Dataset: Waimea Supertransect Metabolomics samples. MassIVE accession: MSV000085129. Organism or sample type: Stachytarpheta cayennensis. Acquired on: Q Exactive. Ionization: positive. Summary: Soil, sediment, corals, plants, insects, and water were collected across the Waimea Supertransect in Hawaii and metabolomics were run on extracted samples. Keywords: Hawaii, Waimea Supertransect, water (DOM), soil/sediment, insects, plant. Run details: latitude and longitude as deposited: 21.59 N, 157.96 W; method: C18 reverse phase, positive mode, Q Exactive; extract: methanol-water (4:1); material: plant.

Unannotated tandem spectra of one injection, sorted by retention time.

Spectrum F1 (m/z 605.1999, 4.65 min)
191.070 999 | 189.055 461 | 159.044 245 | 365.099 121 | 397.126 84 | 177.055 64 | 149.060 59 | 131.050 37 | 207.065 28 | 175.039 25 | 277.085 21

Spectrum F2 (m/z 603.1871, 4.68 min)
191.070 999 | 189.054 299 | 159.044 286 | 205.049 261 | 173.023 207 | 192.077 151 | 177.054 100 | 363.087 96 | 395.112 73 | 191.034 69 | 275.071 68 | 131.049 55 | 333.076 55 | 161.060 54 | 521.118 50 | 132.057 47 | 305.081 42 | 266.988 38

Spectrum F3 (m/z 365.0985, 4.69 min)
190.062 999 | 318.052 496 | 365.101 460 | 191.070 332 | 333.075 330 | 305.081 300 | 175.039 282 | 277.085 254 | 189.055 222 | 159.044 212 | 337.107 204 | 249.091 126 | 263.070 99 | 290.058 99 | 319.095 59 | 322.083 57 | 347.092 56 | 350.077 54

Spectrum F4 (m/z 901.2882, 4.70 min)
229.047 999 | 437.120 830 | 455.131 524 | 451.136 218 | 405.094 209 | 469.147 186 | 197.021 178 | 231.062 163 | 373.068 128 | 198.029 115 | 245.078 113 | 199.037 86 | 419.111 67 | 377.099 63 | 423.097 51 | 217.084 46 | 391.115 36 | 409.127 29

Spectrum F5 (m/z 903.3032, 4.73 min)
231.063 999 | 249.073 979 | 451.136 635 | 245.078 630 | 469.147 573 | 199.036 439 | 457.145 411 | 229.047 352 | 437.120 291 | 217.083 203 | 213.052 183 | 419.108 106 | 203.068 100 | 423.141 84 | 197.021 80 | 198.028 65 | 391.116 63 | 439.130 51

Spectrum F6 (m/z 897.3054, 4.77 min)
191.070 999 | 397.128 881 | 398.131 771 | 229.047 659 | 437.120 537 | 415.139 334 | 429.154 316 | 416.142 306 | 469.147 295 | 430.157 289 | 192.073 262 | 189.055 205 | 366.105 185 | 365.101 175 | 159.044 172 | 451.136 170 | 190.061 163 | 405.095 140

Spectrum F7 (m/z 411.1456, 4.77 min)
189.054 999 | 379.118 354 | 347.091 315 | 319.096 205 | 191.070 104 | 291.101 93 | 295.098 63 | 263.069 52 | 351.123 50 | 411.147 48 | 351.085 46 | 129.034 44 | 203.069 44 | 287.070 42 | 303.065 41 | 159.044 37 | 307.097 37 | 277.086 36

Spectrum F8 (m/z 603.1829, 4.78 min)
191.070 999 | 159.044 257 | 205.049 156 | 189.054 108 | 132.056 107 | 305.081 94 | 191.034 82 | 173.023 71 | 333.076 60 | 161.060 55 | 275.072 47 | 192.078 46 | 131.049 46 | 287.070 44 | 163.076 43 | 319.099 37 | 511.138 31 | 273.055 31

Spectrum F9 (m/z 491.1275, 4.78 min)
253.044 999 | 221.018 491 | 363.120 236 | 391.115 183 | 325.044 115 | 303.063 93 | 459.101 83 | 335.089 78 | 147.003 68 | 427.076 65 | 275.068 65 | 357.070 60 | 413.098 60 | 335.126 57 | 90.977 56 | 383.087 51 | 317.079 47 | 229.047 45

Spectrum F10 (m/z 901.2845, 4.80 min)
229.047 999 | 437.120 607 | 469.146 378 | 455.131 302 | 197.021 234 | 405.095 183 | 231.063 160 | 451.136 158 | 373.067 148 | 198.029 106 | 199.036 78 | 377.099 54 | 419.109 36 | 803.174 34 | 669.447 34 | 148.125 33 | 504.501 33 | 179.872 30

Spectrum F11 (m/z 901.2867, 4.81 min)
229.047 999 | 437.120 740 | 469.146 335 | 455.132 287 | 197.021 253 | 405.094 225 | 451.137 161 | 373.068 154 | 231.063 108 | 199.037 91 | 437.063 72 | 229.069 51 | 405.046 46 | 198.029 44 | 597.655 40 | 140.181 38 | 752.194 37 | 405.279 36

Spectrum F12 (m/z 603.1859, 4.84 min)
191.070 999 | 189.055 522 | 159.044 424 | 192.078 367 | 173.023 295 | 205.050 291 | 177.055 160 | 603.186 136 | 395.110 94 | 131.049 85 | 363.084 82 | 345.078 82 | 190.062 78 | 571.154 76 | 275.070 72 | 365.100 67 | 207.063 66 | 441.915 63
